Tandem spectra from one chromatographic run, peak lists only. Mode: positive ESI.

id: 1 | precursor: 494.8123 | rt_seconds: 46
{489.804, 100}
{318.791, 90}
{274.803, 65}
{453.798, 58}
{426.804, 52}
{447.881, 46}
{404.823, 43}
{471.864, 43}
{244.795, 37}
{206.871, 32}
{397.798, 32}
{458.897, 29}
{280.862, 29}
{309.805, 28}

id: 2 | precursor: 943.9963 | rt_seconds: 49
{943.991, 100}
{371.955, 18}
{788.657, 17}
{604.608, 14}
{371.317, 12}
{731.753, 12}
{249.899, 11}
{770.622, 10}
{667.318, 9}
{794.872, 8}
{877.823, 8}
{654.946, 7}
{929.311, 7}
{854.879, 6}

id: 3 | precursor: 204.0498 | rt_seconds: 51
{187.019, 100}
{145.931, 78}
{105.064, 65}
{185.970, 64}
{114.972, 62}
{163.942, 41}
{186.951, 33}
{190.195, 15}

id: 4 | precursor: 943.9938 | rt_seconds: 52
{943.997, 100}
{502.944, 13}
{841.158, 10}
{804.788, 8}
{664.679, 7}
{428.740, 6}
{732.608, 6}

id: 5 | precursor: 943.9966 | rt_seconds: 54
{943.988, 100}
{885.917, 13}
{668.536, 9}
{627.597, 9}
{626.677, 7}
{888.767, 7}
{403.998, 6}
{635.140, 6}
{643.821, 5}
{601.751, 5}

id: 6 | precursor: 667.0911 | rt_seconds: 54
{622.029, 100}
{623.030, 18}
{558.020, 11}
{475.992, 6}
{622.108, 6}
{539.999, 5}
{610.573, 5}
{391.989, 5}
{455.986, 4}
{230.006, 4}
{624.104, 4}
{413.982, 3}
{287.940, 3}
{411.976, 3}

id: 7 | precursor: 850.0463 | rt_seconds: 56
{808.002, 100}
{850.040, 47}
{563.973, 29}
{809.001, 17}
{702.423, 17}
{690.440, 17}
{678.953, 16}
{525.133, 14}
{468.755, 11}
{429.996, 9}
{409.970, 8}
{320.909, 8}
{496.776, 7}
{675.978, 7}

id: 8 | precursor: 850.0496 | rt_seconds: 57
{808.006, 100}
{850.062, 48}
{809.011, 17}
{621.144, 16}
{523.956, 14}
{730.987, 14}
{721.795, 13}
{583.965, 12}
{343.929, 12}
{373.928, 12}
{338.923, 11}
{340.937, 11}
{182.967, 11}
{808.941, 10}

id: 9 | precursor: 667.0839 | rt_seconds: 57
{622.034, 100}
{623.037, 30}
{394.982, 12}
{475.995, 11}
{289.930, 10}
{540.021, 10}
{350.954, 8}
{351.956, 8}
{411.977, 8}
{391.972, 7}
{400.122, 7}
{287.943, 7}
{399.950, 7}
{619.236, 7}

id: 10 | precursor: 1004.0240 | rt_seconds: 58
{943.981, 100}
{944.992, 27}
{901.615, 18}
{740.560, 15}
{782.882, 14}
{833.594, 13}
{887.317, 12}
{363.893, 12}
{731.005, 10}
{80.948, 9}
{958.007, 9}
{944.063, 8}
{890.924, 8}
{910.278, 6}

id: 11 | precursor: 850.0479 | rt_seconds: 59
{808.008, 100}
{411.932, 35}
{319.941, 22}
{655.986, 22}
{808.168, 20}
{215.920, 19}
{226.947, 19}
{809.022, 18}
{454.917, 18}
{175.986, 17}
{563.981, 15}
{583.966, 14}
{656.479, 13}
{299.942, 12}

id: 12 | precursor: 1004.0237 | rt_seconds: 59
{943.999, 100}
{945.000, 22}
{463.832, 14}
{947.031, 10}
{955.982, 8}
{857.372, 6}
{706.820, 6}
{808.534, 5}
{848.631, 3}
{435.454, 3}
{927.105, 3}
{916.436, 2}

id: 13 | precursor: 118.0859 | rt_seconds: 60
{118.088, 100}
{100.931, 13}
{100.997, 10}

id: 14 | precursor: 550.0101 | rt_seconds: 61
{526.995, 100}
{193.017, 32}
{95.014, 25}
{159.006, 24}
{223.072, 24}
{314.178, 23}
{369.851, 22}
{115.963, 21}
{168.942, 20}
{310.078, 16}
{532.093, 14}
{356.010, 12}
{436.826, 12}
{525.730, 10}

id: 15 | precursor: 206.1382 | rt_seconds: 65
{206.140, 100}
{188.129, 44}
{163.939, 35}
{170.123, 28}
{145.928, 27}
{76.078, 22}
{93.063, 19}
{114.971, 14}
{194.988, 14}
{175.112, 13}
{184.953, 13}
{128.951, 12}
{180.009, 12}
{80.998, 12}

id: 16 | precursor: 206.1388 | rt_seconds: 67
{206.140, 100}
{186.956, 39}
{163.940, 18}
{170.119, 16}
{143.108, 13}
{189.020, 13}
{179.994, 12}
{182.985, 12}
{164.943, 12}
{187.960, 11}
{178.959, 8}
{142.990, 8}
{188.964, 8}
{85.063, 7}

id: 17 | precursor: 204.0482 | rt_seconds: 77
{204.048, 100}
{187.019, 43}
{186.953, 23}
{127.075, 17}
{188.073, 15}
{174.107, 14}
{163.017, 13}
{145.927, 13}
{184.959, 12}
{104.059, 11}
{187.115, 11}
{168.105, 9}
{188.797, 4}
{129.073, 3}

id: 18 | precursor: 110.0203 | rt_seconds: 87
{98.512, 100}
{77.993, 34}
{99.014, 32}
{89.503, 5}

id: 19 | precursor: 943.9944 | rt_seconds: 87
{943.991, 100}
{603.728, 9}
{787.791, 8}
{695.999, 7}
{622.822, 6}
{669.574, 6}
{759.690, 5}
{864.771, 5}
{608.905, 5}
{767.698, 4}
{650.825, 3}

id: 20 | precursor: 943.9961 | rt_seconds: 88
{943.994, 100}
{608.593, 11}
{532.638, 11}
{604.107, 9}
{431.040, 8}
{531.048, 8}
{537.695, 7}
{795.576, 7}

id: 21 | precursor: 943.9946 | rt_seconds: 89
{943.993, 100}
{563.333, 15}
{633.962, 11}
{638.750, 10}
{802.813, 9}
{676.816, 9}
{875.697, 6}
{903.130, 3}
{549.708, 3}

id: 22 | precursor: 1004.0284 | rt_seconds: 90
{943.983, 100}
{944.995, 17}
{417.848, 14}
{465.901, 12}
{813.874, 11}
{957.006, 10}
{84.084, 9}
{986.038, 9}
{732.958, 7}
{855.540, 7}
{793.808, 7}
{803.576, 7}
{931.617, 7}
{177.014, 6}

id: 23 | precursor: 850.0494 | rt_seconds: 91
{808.003, 100}
{543.954, 25}
{850.040, 25}
{655.980, 25}
{809.005, 23}
{816.468, 19}
{563.978, 18}
{518.935, 14}
{382.928, 13}
{462.002, 13}
{616.866, 13}
{656.526, 12}
{551.945, 12}
{757.463, 12}

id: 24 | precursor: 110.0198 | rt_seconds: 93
{98.512, 100}
{99.015, 11}
{86.503, 10}
{89.508, 7}
{107.522, 7}

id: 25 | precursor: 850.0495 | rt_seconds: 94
{807.997, 100}
{850.052, 23}
{809.015, 20}
{543.951, 14}
{675.993, 13}
{319.947, 12}
{808.105, 11}
{471.979, 11}
{460.995, 10}
{733.934, 10}
{228.124, 10}
{353.011, 9}
{248.913, 8}
{628.825, 7}

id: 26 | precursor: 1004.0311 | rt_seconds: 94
{943.991, 100}
{945.005, 51}
{745.835, 15}
{855.312, 9}
{416.854, 8}
{923.033, 8}
{920.654, 6}
{944.457, 4}

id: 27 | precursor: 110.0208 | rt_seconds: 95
{87.003, 100}
{110.019, 42}
{108.021, 39}
{87.878, 21}
{99.886, 7}

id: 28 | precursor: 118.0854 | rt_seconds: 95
{118.086, 100}
{99.039, 11}
{113.963, 11}

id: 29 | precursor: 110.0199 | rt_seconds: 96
{110.021, 100}
{108.016, 77}
{90.007, 55}
{78.000, 54}
{82.945, 52}
{87.004, 36}

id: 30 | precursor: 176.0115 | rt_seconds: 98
{158.004, 100}
{106.992, 62}
{176.012, 42}
{158.965, 26}
{107.994, 21}
{140.981, 19}
{158.061, 7}
{158.164, 7}

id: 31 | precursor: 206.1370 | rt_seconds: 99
{206.138, 100}
{188.128, 39}
{163.942, 27}
{186.961, 22}
{158.964, 19}
{170.116, 17}
{105.063, 16}
{114.972, 11}
{188.028, 10}
{154.994, 10}

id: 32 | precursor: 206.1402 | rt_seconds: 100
{206.136, 100}
{188.022, 19}
{189.024, 17}
{102.049, 13}
{188.129, 11}
{105.936, 9}
{186.959, 9}
{187.955, 9}
{141.014, 8}
{167.014, 6}

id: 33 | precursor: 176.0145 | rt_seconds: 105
{158.001, 100}
{116.975, 26}
{158.959, 25}
{106.990, 20}
{150.017, 16}
{135.947, 12}
{128.950, 10}
{153.080, 4}

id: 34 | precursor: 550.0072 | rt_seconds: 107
{526.997, 100}
{319.983, 49}
{219.953, 42}
{539.487, 41}
{421.850, 33}
{113.969, 32}
{538.520, 32}
{430.107, 31}
{434.156, 30}
{241.131, 27}
{527.509, 27}
{525.986, 27}
{445.130, 25}
{482.224, 24}

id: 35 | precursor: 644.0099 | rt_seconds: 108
{644.013, 100}
{202.056, 33}
{406.923, 19}
{510.722, 16}
{623.745, 15}
{377.304, 15}
{332.792, 8}
{388.003, 4}

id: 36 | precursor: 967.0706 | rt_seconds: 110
{922.009, 100}
{923.013, 21}
{789.995, 11}
{677.976, 6}
{433.950, 2}
{922.140, 2}

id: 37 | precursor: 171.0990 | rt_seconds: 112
{171.096, 100}
{148.017, 21}
{145.957, 12}
{112.075, 12}
{131.925, 11}
{149.934, 10}
{153.965, 6}

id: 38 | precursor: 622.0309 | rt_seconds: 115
{622.025, 100}
{540.007, 10}
{475.998, 3}
{331.955, 2}
{395.973, 2}
{351.955, 2}
{196.974, 2}
{225.931, 2}
{265.928, 2}
{228.909, 2}
{356.939, 2}
{248.978, 2}
{267.941, 2}
{311.950, 1}

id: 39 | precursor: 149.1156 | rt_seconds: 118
{132.005, 100}
{122.018, 30}
{125.018, 28}
{130.965, 26}
{130.025, 22}

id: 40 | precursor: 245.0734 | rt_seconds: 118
{204.048, 100}
{187.021, 89}
{167.018, 30}
{205.053, 26}
{188.024, 16}
{194.004, 16}
{142.957, 15}
{225.041, 15}
{185.136, 10}

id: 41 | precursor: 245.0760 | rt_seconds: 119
{204.047, 100}
{187.025, 38}
{95.905, 8}
{188.027, 6}
{205.047, 6}
{227.123, 5}
{204.015, 4}
{187.180, 3}

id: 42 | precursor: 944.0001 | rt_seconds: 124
{943.990, 100}
{324.736, 12}
{940.982, 12}
{715.759, 11}
{418.837, 7}
{691.014, 6}
{613.804, 6}
{922.006, 6}
{812.974, 5}
{927.245, 5}
{565.964, 5}
{940.803, 4}
{678.982, 4}
{810.224, 4}

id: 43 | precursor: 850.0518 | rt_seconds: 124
{808.020, 100}
{850.048, 55}
{808.996, 36}
{810.003, 22}
{563.967, 21}
{793.059, 17}
{809.062, 15}
{543.957, 14}
{813.250, 13}
{226.100, 13}
{463.983, 12}
{248.919, 12}
{321.955, 12}
{451.961, 11}

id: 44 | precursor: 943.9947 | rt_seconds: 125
{943.998, 100}
{664.018, 11}
{817.701, 9}
{790.783, 8}
{843.958, 8}
{506.775, 6}
{860.567, 6}
{825.806, 6}
{882.228, 6}
{498.856, 5}
{903.768, 5}
{383.960, 5}
{882.927, 5}
{765.890, 4}

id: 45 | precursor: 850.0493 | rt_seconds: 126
{808.002, 100}
{850.049, 41}
{675.985, 26}
{395.271, 12}
{632.303, 11}
{807.890, 9}
{730.824, 9}
{808.991, 8}
{288.004, 8}
{607.964, 8}
{729.546, 8}
{635.986, 7}
{431.939, 7}
{523.955, 7}

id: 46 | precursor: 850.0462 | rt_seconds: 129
{807.996, 100}
{675.965, 20}
{847.745, 14}
{479.232, 14}
{750.839, 14}
{450.970, 13}
{311.261, 12}
{289.002, 11}
{808.990, 10}
{564.007, 10}
{370.989, 10}
{583.972, 10}
{809.037, 9}
{515.740, 9}

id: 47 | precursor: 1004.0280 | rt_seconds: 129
{943.989, 100}
{432.812, 19}
{681.981, 17}
{511.470, 16}
{512.039, 16}
{676.670, 14}
{770.708, 14}
{922.020, 13}
{246.866, 12}
{944.992, 12}
{84.084, 11}
{881.629, 11}
{462.672, 10}
{425.144, 8}

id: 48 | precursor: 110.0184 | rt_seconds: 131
{110.020, 100}
{99.012, 63}
{97.009, 49}
{98.015, 37}
{87.003, 34}
{99.964, 13}

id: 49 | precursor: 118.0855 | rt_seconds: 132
{118.087, 100}
{100.043, 22}

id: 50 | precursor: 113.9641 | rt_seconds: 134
{114.092, 100}
{113.962, 46}

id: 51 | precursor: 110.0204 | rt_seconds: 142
{98.512, 100}
{110.024, 34}
{99.013, 24}
{88.508, 19}
{107.514, 8}
{87.241, 3}

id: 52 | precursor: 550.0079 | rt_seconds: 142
{526.991, 100}
{527.491, 58}
{539.017, 41}
{538.492, 39}
{515.159, 26}
{115.961, 25}
{227.928, 23}
{508.848, 23}
{131.971, 20}
{545.973, 19}
{156.989, 17}
{248.910, 17}
{508.961, 16}
{550.010, 15}

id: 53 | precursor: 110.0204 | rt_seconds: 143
{87.004, 100}
{99.014, 35}

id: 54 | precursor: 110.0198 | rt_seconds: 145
{110.018, 100}
{87.009, 43}
{90.011, 38}
{77.998, 29}

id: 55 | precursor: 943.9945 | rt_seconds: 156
{943.996, 100}
{773.445, 15}
{206.138, 14}
{741.970, 13}
{928.846, 10}
{520.731, 10}
{685.934, 9}
{780.941, 8}
{910.793, 8}
{442.238, 7}
{747.591, 6}
{908.725, 5}
{902.036, 4}

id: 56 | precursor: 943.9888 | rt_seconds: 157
{943.992, 100}
{462.236, 12}
{155.065, 8}
{226.095, 8}
{505.968, 8}
{508.871, 8}
{781.993, 7}
{741.906, 7}
{171.079, 7}
{821.323, 7}
{835.774, 7}
{677.023, 6}
{575.842, 5}
{630.755, 5}

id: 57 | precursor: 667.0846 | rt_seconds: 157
{622.029, 100}
{623.025, 21}
{558.014, 13}
{289.941, 12}
{449.273, 10}
{391.962, 10}
{516.062, 9}
{477.980, 9}
{225.014, 8}
{371.405, 8}
{226.915, 8}
{624.021, 8}
{393.978, 7}
{349.973, 7}

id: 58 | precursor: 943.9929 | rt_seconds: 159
{726.932, 100}
{471.815, 97}
{652.979, 88}
{573.168, 85}
{704.824, 85}
{473.756, 82}
{482.652, 78}
{538.931, 65}
{827.441, 64}
{648.552, 55}
{636.647, 50}
{838.361, 49}
{922.971, 37}
{500.212, 31}

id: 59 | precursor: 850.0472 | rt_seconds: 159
{807.998, 100}
{850.040, 45}
{809.004, 35}
{451.946, 29}
{846.421, 26}
{799.423, 26}
{675.969, 22}
{799.599, 21}
{228.121, 15}
{612.824, 14}
{632.237, 14}
{236.956, 13}
{480.813, 12}
{193.995, 12}

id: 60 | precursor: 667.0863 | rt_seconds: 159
{622.028, 100}
{623.023, 14}
{477.980, 10}
{645.999, 8}
{413.970, 8}
{393.910, 7}
{268.102, 6}
{621.960, 6}
{348.899, 6}
{333.985, 5}
{619.924, 5}
{331.944, 5}
{513.357, 5}
{620.352, 5}

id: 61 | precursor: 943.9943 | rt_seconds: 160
{943.994, 100}
{196.100, 13}
{508.116, 12}
{830.271, 10}
{507.828, 10}
{362.162, 9}
{721.840, 9}
{691.128, 8}
{845.822, 6}
{697.925, 5}
{570.079, 5}

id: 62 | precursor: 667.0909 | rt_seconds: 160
{622.030, 100}
{623.028, 32}
{413.971, 16}
{340.006, 15}
{268.936, 13}
{622.867, 13}
{353.960, 13}
{475.153, 13}
{354.067, 12}
{380.336, 11}
{582.994, 11}
{351.914, 11}
{574.566, 11}
{374.804, 11}

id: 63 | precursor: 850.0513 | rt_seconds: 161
{807.992, 100}
{850.049, 39}
{769.941, 14}
{808.911, 13}
{143.051, 13}
{810.892, 12}
{809.016, 12}
{844.730, 11}
{809.991, 10}
{245.935, 9}
{660.657, 9}
{825.571, 9}
{433.833, 8}
{670.927, 8}

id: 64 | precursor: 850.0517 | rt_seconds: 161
{808.007, 100}
{809.027, 13}
{850.039, 12}
{741.894, 12}
{535.941, 10}
{348.989, 10}
{587.676, 10}
{319.942, 9}
{563.966, 9}
{499.742, 8}
{523.945, 8}
{331.206, 8}
{625.213, 8}
{385.806, 8}

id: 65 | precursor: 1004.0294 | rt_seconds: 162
{943.984, 100}
{1001.177, 19}
{486.667, 18}
{945.038, 18}
{785.740, 17}
{943.873, 16}
{944.993, 15}
{776.450, 12}
{529.893, 11}
{760.172, 10}
{824.730, 10}
{417.007, 10}
{930.697, 10}
{761.102, 10}

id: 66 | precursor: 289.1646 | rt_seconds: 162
{195.100, 100}
{165.087, 59}
{151.071, 25}
{163.085, 22}
{238.042, 20}
{151.144, 19}
{164.095, 16}
{239.114, 16}
{181.081, 15}
{137.010, 15}
{251.939, 15}
{194.024, 14}
{271.147, 14}
{157.990, 13}

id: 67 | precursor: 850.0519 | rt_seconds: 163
{808.010, 100}
{850.052, 65}
{846.971, 28}
{495.947, 17}
{143.055, 14}
{635.961, 13}
{540.690, 13}
{675.965, 12}
{682.875, 12}
{459.912, 10}
{803.781, 10}
{827.197, 10}
{451.955, 9}
{778.107, 9}

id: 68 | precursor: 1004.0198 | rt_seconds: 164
{943.995, 100}
{944.998, 20}
{295.197, 18}
{387.137, 16}
{684.251, 16}
{754.509, 16}
{913.880, 15}
{602.754, 12}
{919.056, 10}
{928.689, 10}
{546.151, 10}
{924.801, 9}
{976.046, 9}
{852.406, 7}

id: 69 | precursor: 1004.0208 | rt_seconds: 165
{943.996, 100}
{944.095, 14}
{789.988, 13}
{652.841, 10}
{945.031, 10}
{943.763, 9}
{944.964, 9}
{946.018, 8}
{695.082, 8}
{592.679, 8}
{609.637, 8}
{980.315, 8}
{807.694, 7}
{622.039, 5}

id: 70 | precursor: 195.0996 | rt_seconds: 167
{165.088, 100}
{195.096, 53}
{172.976, 6}
{170.974, 6}
{113.941, 6}
{180.002, 5}
{182.954, 4}
{134.901, 4}
{166.072, 3}
{179.085, 3}

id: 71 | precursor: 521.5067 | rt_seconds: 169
{503.307, 100}
{235.108, 49}
{435.496, 44}
{299.798, 44}
{133.090, 40}
{495.905, 40}
{370.892, 31}
{265.005, 30}
{507.500, 29}
{324.780, 28}
{202.013, 27}
{504.303, 27}
{483.163, 26}
{277.208, 23}

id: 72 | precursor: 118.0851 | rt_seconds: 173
{118.087, 100}
{106.520, 18}

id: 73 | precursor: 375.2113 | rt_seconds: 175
{163.072, 100}
{267.133, 100}
{177.091, 65}
{239.130, 60}
{315.158, 43}
{344.185, 42}
{207.101, 41}
{282.078, 34}
{343.199, 33}
{285.144, 33}
{165.089, 30}
{353.888, 29}
{195.100, 29}
{361.191, 29}

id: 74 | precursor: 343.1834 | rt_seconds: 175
{163.074, 100}
{123.140, 39}
{268.127, 38}
{195.100, 37}
{207.099, 35}
{175.033, 25}
{325.223, 24}
{165.164, 24}
{343.188, 23}
{258.989, 22}
{267.126, 19}
{208.111, 18}
{267.151, 18}
{341.288, 17}

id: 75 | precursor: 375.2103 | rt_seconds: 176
{267.128, 100}
{343.186, 75}
{361.193, 69}
{163.074, 69}
{165.090, 62}
{207.104, 53}
{344.181, 46}
{177.093, 38}
{311.158, 29}
{285.150, 27}
{271.152, 26}
{283.147, 24}
{314.163, 23}
{178.092, 20}

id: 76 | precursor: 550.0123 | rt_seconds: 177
{526.997, 100}
{538.509, 62}
{115.958, 58}
{527.502, 55}
{538.997, 46}
{166.938, 39}
{424.974, 39}
{513.496, 38}
{229.918, 37}
{527.821, 37}
{517.999, 36}
{341.894, 34}
{213.920, 28}
{532.123, 27}

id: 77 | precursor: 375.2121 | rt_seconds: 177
{163.072, 100}
{267.131, 83}
{207.098, 82}
{195.098, 57}
{343.185, 48}
{239.122, 44}
{177.089, 43}
{361.187, 37}
{314.155, 36}
{285.142, 29}
{283.144, 26}
{279.131, 19}
{311.161, 18}
{206.078, 17}

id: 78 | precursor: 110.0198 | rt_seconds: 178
{98.512, 100}
{110.019, 66}
{89.503, 4}

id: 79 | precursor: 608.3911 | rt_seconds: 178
{177.109, 100}
{157.091, 53}
{175.100, 50}
{591.354, 44}
{310.177, 42}
{177.976, 41}
{514.159, 40}
{364.805, 39}
{529.272, 37}
{592.355, 37}
{443.059, 32}
{511.295, 32}
{403.786, 31}
{269.129, 27}

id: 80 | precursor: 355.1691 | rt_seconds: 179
{293.133, 100}
{325.165, 31}
{161.021, 18}
{167.062, 18}
{252.042, 13}
{211.003, 13}
{351.272, 13}
{202.106, 13}
{262.107, 12}
{285.092, 12}
{249.178, 12}
{161.131, 10}
{249.111, 9}
{225.964, 7}

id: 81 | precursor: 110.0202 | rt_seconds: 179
{99.012, 100}
{110.022, 76}
{87.003, 56}
{82.994, 9}

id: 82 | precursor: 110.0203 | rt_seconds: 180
{110.016, 100}
{77.999, 76}
{99.022, 73}
{87.004, 53}
{81.936, 52}

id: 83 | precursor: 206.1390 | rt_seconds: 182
{206.135, 100}
{125.958, 13}
{102.054, 11}
{80.944, 11}
{122.968, 11}
{124.079, 11}
{89.938, 10}
{170.111, 9}
{196.006, 8}
{188.119, 7}
{153.134, 5}

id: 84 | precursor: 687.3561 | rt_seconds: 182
{355.169, 100}
{293.134, 35}
{574.949, 24}
{273.018, 22}
{500.777, 22}
{265.874, 20}
{434.917, 19}
{356.169, 19}
{278.882, 18}
{470.972, 16}
{611.109, 16}
{605.720, 15}
{325.161, 14}
{646.839, 14}

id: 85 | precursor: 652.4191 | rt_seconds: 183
{652.412, 100}
{133.088, 39}
{636.396, 34}
{635.371, 22}
{320.048, 19}
{377.011, 19}
{177.110, 18}
{573.809, 18}
{609.804, 18}
{230.124, 17}
{510.311, 14}
{635.416, 13}
{504.705, 12}
{134.087, 10}

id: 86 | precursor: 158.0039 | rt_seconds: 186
{158.002, 100}
{125.003, 52}
{106.992, 51}
{124.987, 26}
{139.169, 23}
{97.008, 19}
{141.952, 19}
{95.086, 17}

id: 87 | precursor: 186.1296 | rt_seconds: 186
{163.114, 100}
{145.103, 60}
{143.956, 42}
{115.059, 29}
{146.100, 26}
{127.094, 24}
{144.965, 22}
{164.118, 22}
{186.133, 22}
{181.957, 21}
{181.117, 21}
{93.032, 20}
{163.942, 19}
{142.082, 12}

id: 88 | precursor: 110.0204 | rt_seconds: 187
{87.003, 100}
{110.018, 73}
{90.007, 68}

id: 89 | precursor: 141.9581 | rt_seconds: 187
{97.971, 100}
{113.968, 43}
{125.097, 40}
{137.975, 37}
{98.973, 36}

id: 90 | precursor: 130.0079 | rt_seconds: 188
{109.025, 100}
{130.011, 66}
{113.962, 63}
{113.059, 56}
{89.059, 52}
{108.960, 9}

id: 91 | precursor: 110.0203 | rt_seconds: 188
{110.017, 100}
{78.000, 40}
{90.008, 31}
{96.996, 21}
{99.948, 16}

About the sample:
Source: Homo sapiens
MS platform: maXis
This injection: extract: methanol-water (4:1); clinical group: severe dental caries; material: saliva; dentition stage: Mixed; method: C18 reverse phase, ESI positive, maXis
Project: Children Saliva
Repository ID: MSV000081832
